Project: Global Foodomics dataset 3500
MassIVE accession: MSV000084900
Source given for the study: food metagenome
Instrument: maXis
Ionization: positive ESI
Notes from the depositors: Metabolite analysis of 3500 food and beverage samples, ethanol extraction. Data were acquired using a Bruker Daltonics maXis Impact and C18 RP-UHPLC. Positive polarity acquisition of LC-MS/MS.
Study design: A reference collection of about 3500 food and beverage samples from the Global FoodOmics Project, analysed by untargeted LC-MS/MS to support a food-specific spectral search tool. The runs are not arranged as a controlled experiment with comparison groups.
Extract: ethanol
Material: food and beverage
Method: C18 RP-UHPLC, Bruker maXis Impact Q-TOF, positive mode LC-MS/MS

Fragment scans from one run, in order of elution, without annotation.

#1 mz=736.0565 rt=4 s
m/z: 115.0353, 131.0008, 149.0149, 167.0213, 377.0182, 386.0193, 602.0161, 622.0326, 623.0298, 644.0114, 645.0078, 646.0342
Int.: 78, 267, 61, 35, 101, 42, 80, 412, 91, 999, 153, 32

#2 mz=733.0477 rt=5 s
m/z: 115.0364, 131.0014, 132.0043, 149.0122, 377.0182, 377.0822, 602.0414, 622.0245, 623.0334, 644.0117, 645.0148
Int.: 138, 185, 42, 118, 144, 41, 58, 479, 61, 999, 86

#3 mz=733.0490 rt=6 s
m/z: 115.0365, 131.0021, 149.0128, 167.0214, 377.0171, 378.0153, 622.0280, 623.0326, 644.0098, 645.0104
Int.: 125, 201, 113, 63, 40, 43, 449, 39, 999, 107

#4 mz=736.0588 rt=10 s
m/z: 115.0364, 131.0013, 149.0114, 377.0194, 602.0276, 622.0285, 623.0297, 644.0114, 645.0079, 646.0149
Int.: 114, 166, 79, 80, 48, 428, 54, 999, 181, 32

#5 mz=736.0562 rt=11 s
m/z: 115.0360, 131.0022, 149.0123, 167.0207, 377.0181, 602.0197, 622.0280, 623.0336, 644.0095, 645.0172, 646.0138
Int.: 100, 129, 57, 43, 28, 51, 330, 39, 999, 106, 42

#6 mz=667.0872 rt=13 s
m/z: 175.1191, 186.0814, 219.0841, 235.0604, 237.0798, 324.0459, 365.1045, 381.0746, 455.9955, 457.1093, 540.0051, 546.1116, 558.0211, 622.0303, 623.0320, 624.0358
Int.: 64, 34, 36, 40, 39, 46, 141, 48, 41, 39, 79, 38, 50, 999, 165, 36

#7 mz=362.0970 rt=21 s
m/z: 85.0292, 97.0282, 123.0571, 127.0386, 136.0757, 145.0494, 150.0913, 163.0609, 165.0553, 169.0355, 170.0352, 185.0422, 191.0386, 203.0529, 204.0580, 231.0847, 305.0860, 347.0964
Int.: 43, 46, 57, 114, 31, 66, 52, 49, 40, 164, 23, 273, 30, 999, 33, 30, 49, 70

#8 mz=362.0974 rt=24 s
m/z: 85.0289, 97.0281, 127.0395, 136.0751, 145.0500, 158.9972, 161.0118, 163.0585, 170.0338, 170.9957, 182.0341, 182.9971, 185.0422, 189.0073, 191.0396, 200.0446, 201.0073, 203.0526, 204.0560, 219.0155, 231.0841, 237.0291, 261.0276, 272.0636, 279.0385, 305.0832, 321.0517, 347.0939
Int.: 54, 83, 49, 38, 50, 67, 28, 31, 29, 50, 42, 28, 291, 42, 135, 53, 46, 999, 45, 62, 30, 24, 58, 37, 66, 39, 30, 86

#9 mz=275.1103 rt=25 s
m/z: 98.0592, 98.9746, 113.0262, 116.9876, 128.0231, 128.9852, 137.0270, 144.1012, 160.0981, 190.9992, 230.1406, 249.0010, 273.0940, 275.1102
Int.: 56, 49, 49, 54, 108, 88, 92, 199, 49, 54, 90, 50, 353, 999

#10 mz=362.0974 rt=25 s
m/z: 85.0280, 91.0388, 97.0281, 98.9746, 127.0386, 145.0494, 152.0231, 155.0284, 158.9951, 161.0303, 170.9933, 177.0066, 182.0335, 182.0783, 182.9957, 185.0421, 186.0453, 191.0405, 200.0414, 201.0071, 203.0524, 204.0573, 219.0165, 261.0287, 279.0383, 281.0674, 305.0850, 347.0927
Int.: 70, 28, 30, 33, 66, 35, 43, 27, 55, 40, 33, 39, 80, 68, 33, 265, 26, 116, 54, 54, 999, 31, 63, 68, 41, 40, 68, 43

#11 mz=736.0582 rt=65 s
m/z: 115.0365, 131.0029, 149.0114, 167.0206, 377.0162, 602.0240, 622.0260, 623.0277, 644.0105, 645.0102, 646.0256
Int.: 121, 43, 93, 45, 37, 39, 177, 66, 999, 246, 35

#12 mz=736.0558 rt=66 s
m/z: 115.0357, 131.0014, 149.0149, 622.0261, 623.0333, 644.0122, 645.0091
Int.: 157, 35, 38, 304, 59, 999, 235

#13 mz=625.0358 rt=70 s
m/z: 393.9716, 455.9887, 475.9936, 477.9897, 540.0059, 558.0178, 622.0290, 623.0316
Int.: 24, 24, 24, 41, 111, 37, 999, 178

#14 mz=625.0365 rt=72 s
m/z: 393.9718, 455.9887, 475.9931, 477.9900, 540.0065, 558.0186, 622.0287, 623.0319
Int.: 24, 21, 22, 44, 110, 34, 999, 174

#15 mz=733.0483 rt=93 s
m/z: 115.0376, 131.0038, 149.0117, 377.0157, 622.0282, 644.0089, 645.0128
Int.: 91, 143, 78, 83, 351, 999, 105

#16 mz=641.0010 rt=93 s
m/z: 602.0247, 622.0218
Int.: 999, 297

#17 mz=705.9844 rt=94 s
m/z: 602.0215, 622.0383, 644.0090, 645.0129, 705.9869
Int.: 226, 51, 999, 81, 357

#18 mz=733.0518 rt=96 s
m/z: 115.0379, 131.0029, 149.0135, 167.0223, 377.0143, 386.0263, 602.0118, 622.0298, 623.0267, 644.0114, 645.0156
Int.: 211, 180, 102, 70, 82, 48, 46, 483, 82, 999, 120

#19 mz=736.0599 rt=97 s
m/z: 115.0366, 131.0016, 149.0103, 167.0255, 377.0173, 602.0203, 622.0287, 623.0380, 644.0101, 645.0152, 646.0126
Int.: 70, 105, 121, 34, 100, 56, 374, 92, 999, 150, 51

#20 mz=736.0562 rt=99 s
m/z: 115.0369, 131.0015, 149.0129, 167.0228, 377.0168, 477.9878, 582.0202, 622.0274, 644.0090, 645.0055
Int.: 103, 135, 90, 32, 139, 36, 33, 395, 999, 104

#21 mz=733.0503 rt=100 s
m/z: 115.0345, 130.9998, 377.0196, 602.0247, 622.0269, 644.0120, 645.0143
Int.: 52, 97, 87, 48, 393, 999, 98

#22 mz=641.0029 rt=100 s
m/z: 309.4821, 602.0264, 603.0166, 622.0197
Int.: 287, 999, 327, 370

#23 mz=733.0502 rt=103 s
m/z: 115.0371, 131.0017, 149.0126, 377.0132, 622.0302, 623.0455, 644.0066, 645.0156
Int.: 87, 182, 71, 93, 373, 55, 999, 186

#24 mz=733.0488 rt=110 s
m/z: 115.0352, 131.0003, 149.0149, 167.0201, 223.0490, 377.0167, 540.0052, 622.0293, 644.0107, 645.0057
Int.: 114, 197, 85, 37, 36, 77, 32, 291, 999, 97

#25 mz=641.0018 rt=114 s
m/z: 297.4948, 602.0228, 640.9973
Int.: 500, 999, 389

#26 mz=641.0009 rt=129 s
m/z: 582.0151, 602.0248
Int.: 279, 999

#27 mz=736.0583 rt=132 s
m/z: 115.0369, 131.0026, 149.0142, 377.0251, 397.0299, 602.0233, 622.0283, 623.0233, 643.9163, 644.0096, 645.0096
Int.: 130, 91, 53, 36, 24, 35, 230, 49, 24, 999, 150

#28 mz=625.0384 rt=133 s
m/z: 393.9711, 455.9880, 475.9941, 477.9888, 540.0060, 558.0157, 622.0286, 623.0312
Int.: 24, 20, 26, 43, 117, 33, 999, 176

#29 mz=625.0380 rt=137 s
m/z: 393.9705, 455.9881, 475.9946, 477.9899, 540.0063, 558.0170, 622.0287, 623.0316
Int.: 23, 24, 24, 47, 115, 36, 999, 177

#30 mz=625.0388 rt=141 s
m/z: 393.9718, 455.9868, 475.9942, 477.9897, 540.0062, 558.0164, 622.0286, 623.0314
Int.: 26, 20, 27, 42, 118, 40, 999, 180

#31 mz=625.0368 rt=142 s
m/z: 393.9714, 455.9875, 475.9944, 477.9901, 540.0068, 558.0168, 622.0287, 623.0316
Int.: 25, 21, 22, 41, 110, 34, 999, 180

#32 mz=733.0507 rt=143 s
m/z: 115.0361, 131.0011, 149.0125, 377.0201, 622.0283, 623.0360, 644.0099, 645.0078
Int.: 135, 102, 101, 96, 386, 44, 999, 67

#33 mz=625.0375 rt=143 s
m/z: 393.9703, 455.9875, 475.9936, 477.9892, 540.0060, 558.0166, 622.0290, 623.0314
Int.: 22, 24, 26, 44, 119, 37, 999, 173

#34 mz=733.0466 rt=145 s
m/z: 115.0364, 131.0032, 149.0114, 377.0168, 540.0023, 602.0175, 622.0314, 623.0266, 644.0087, 645.0117
Int.: 126, 156, 76, 238, 40, 38, 221, 38, 999, 114

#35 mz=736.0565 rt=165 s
m/z: 115.0367, 131.0004, 149.0146, 377.0187, 602.0126, 622.0319, 623.0387, 641.0059, 644.0094, 645.0111
Int.: 144, 146, 122, 61, 54, 354, 74, 46, 999, 171

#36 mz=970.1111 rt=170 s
m/z: 185.0420, 187.0360, 349.0903, 350.0938, 351.0967
Int.: 132, 35, 999, 137, 38

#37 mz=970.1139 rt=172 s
m/z: 185.0432, 187.0344, 349.0899, 350.0950, 351.0986
Int.: 125, 38, 999, 173, 25

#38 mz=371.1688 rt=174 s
m/z: 147.0465, 191.0374, 206.0015, 229.9202, 247.9326, 289.9412, 355.9549, 371.1669
Int.: 68, 49, 55, 64, 51, 50, 99, 999

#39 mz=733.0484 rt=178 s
m/z: 115.0367, 131.0033, 149.0129, 377.0241, 602.0305, 622.0252, 644.0096, 645.0117
Int.: 83, 106, 106, 101, 75, 404, 999, 206

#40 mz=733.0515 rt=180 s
m/z: 115.0361, 131.0022, 149.0128, 167.0223, 377.0160, 602.0317, 622.0306, 623.0285, 644.0098, 645.0146
Int.: 160, 170, 150, 119, 56, 48, 396, 64, 999, 132

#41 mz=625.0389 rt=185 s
m/z: 393.9711, 455.9879, 475.9930, 477.9893, 540.0059, 558.0177, 622.0287, 623.0317
Int.: 26, 22, 23, 44, 108, 34, 999, 172

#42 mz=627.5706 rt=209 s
m/z: 131.0066, 224.0340, 230.0350, 254.0400, 317.0607, 351.0206, 381.0249, 399.0384, 411.0344, 413.0453, 414.9870, 415.9759, 417.9792, 429.0568, 447.0656, 457.9959, 459.0513, 477.9916, 478.9896, 540.0087, 540.9995, 542.0096, 560.0256, 622.0294, 623.0354, 624.0344, 625.0372
Int.: 27, 32, 52, 28, 48, 28, 31, 31, 42, 29, 30, 38, 45, 38, 27, 38, 36, 42, 37, 42, 34, 106, 35, 237, 50, 999, 174

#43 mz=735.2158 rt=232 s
m/z: 98.9760, 116.9870, 158.9960, 177.0060, 453.1618, 465.1612, 483.1684, 501.1814, 525.1791, 526.1763, 543.1895, 544.1955, 545.1727, 561.1987, 569.1721, 570.1748, 587.1804, 588.1829, 589.1840, 622.0319, 644.0121, 645.0067, 645.2152, 646.2227, 689.2121, 690.2172, 707.2223, 708.2216
Int.: 116, 36, 101, 57, 34, 66, 66, 106, 257, 41, 470, 122, 70, 50, 481, 178, 999, 306, 60, 42, 167, 35, 87, 42, 147, 66, 90, 55

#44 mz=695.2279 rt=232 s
m/z: 104.9923, 135.0041, 147.0037, 165.0135, 177.0142, 177.0550, 189.0157, 197.0949, 207.0229, 225.0327, 365.0644, 393.1676, 409.2025, 425.2089, 443.1899, 471.1769, 473.1890, 515.1658, 517.1774, 533.1773, 617.1945, 637.2303, 651.2443, 652.2544, 695.2296
Int.: 220, 123, 76, 198, 69, 39, 73, 69, 117, 85, 30, 59, 35, 57, 40, 46, 34, 66, 49, 43, 30, 38, 47, 45, 999

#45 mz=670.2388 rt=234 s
m/z: 158.9679, 185.0421, 203.0524, 333.0876, 345.1537, 415.1699, 449.1935, 450.1996, 467.2033, 493.1844, 494.1843, 511.1933, 622.0278, 623.0316, 629.2538
Int.: 44, 60, 999, 41, 270, 78, 360, 67, 45, 345, 126, 167, 723, 142, 212

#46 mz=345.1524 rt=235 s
m/z: 117.0339, 145.0288, 177.0570, 203.0504, 269.0322, 345.1536
Int.: 67, 69, 101, 38, 53, 999

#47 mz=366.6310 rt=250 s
m/z: 85.0293, 98.9753, 110.9757, 112.9925, 124.9912, 140.9859, 143.0012, 145.0283, 153.0182, 154.0227, 158.9964, 161.0115, 170.9973, 177.0547, 178.0576, 179.0334, 182.9973, 185.0120, 201.0072, 203.0211, 219.0181, 237.0290, 252.0464, 303.0863, 304.0903, 341.0334, 344.0232, 359.0435
Int.: 54, 195, 110, 89, 102, 70, 144, 64, 893, 82, 90, 62, 49, 737, 87, 138, 69, 161, 234, 62, 249, 135, 46, 999, 204, 224, 48, 165

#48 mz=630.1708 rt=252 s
m/z: 85.0301, 129.0551, 153.0189, 174.9991, 177.0552, 179.0331, 219.0180, 261.0553, 303.0869, 304.0896, 325.0703, 326.0724, 331.1001, 332.1036, 337.0538, 341.0364, 359.0456, 377.0548, 395.0650, 401.0754, 419.0651, 476.1128, 477.1197, 483.1104, 484.1126, 487.1235, 503.0876, 521.0962
Int.: 79, 59, 155, 35, 85, 45, 39, 35, 871, 172, 255, 43, 999, 76, 105, 60, 112, 143, 74, 45, 71, 137, 46, 365, 55, 101, 85, 40

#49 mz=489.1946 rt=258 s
m/z: 120.0793, 145.0278, 177.0556, 185.0416, 211.0907, 225.1015, 241.0704, 301.0980, 327.1399, 328.1514, 329.0835, 345.1507, 346.1487, 387.1617, 427.1933, 428.1978, 429.1748, 430.1826, 471.1868, 489.1940
Int.: 18, 19, 48, 25, 17, 13, 12, 12, 53, 13, 26, 33, 12, 32, 165, 46, 94, 27, 30, 999

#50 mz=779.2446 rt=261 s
m/z: 98.9757, 158.9984, 177.0088, 331.0789, 449.1640, 450.1654, 467.1746, 468.1789, 469.1832, 485.1857, 486.1884, 509.1796, 527.1965, 529.1634, 529.2227, 571.1898, 613.1942, 614.1934, 615.2064, 622.0237, 631.2045, 632.2084, 633.2062, 636.2126, 653.2575, 719.2284, 751.2512, 779.2405
Int.: 61, 301, 126, 58, 379, 55, 460, 165, 62, 999, 272, 114, 131, 65, 79, 99, 380, 196, 98, 66, 835, 320, 67, 60, 56, 55, 61, 107

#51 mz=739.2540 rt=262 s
m/z: 203.0532, 433.1994, 434.2015, 451.2097, 452.2118, 459.2008, 460.2027, 494.2264, 495.1996, 496.2012, 511.2290, 512.2352, 513.2346, 555.2195, 556.2231, 557.2237, 573.2277, 574.2344, 575.2345, 632.2842, 644.0101, 676.2652, 691.2952, 692.2957, 693.2999, 735.2854, 736.2870, 737.2894
Int.: 265, 37, 44, 116, 164, 43, 45, 65, 56, 93, 209, 333, 90, 264, 481, 100, 53, 108, 38, 37, 61, 39, 41, 221, 64, 179, 999, 367
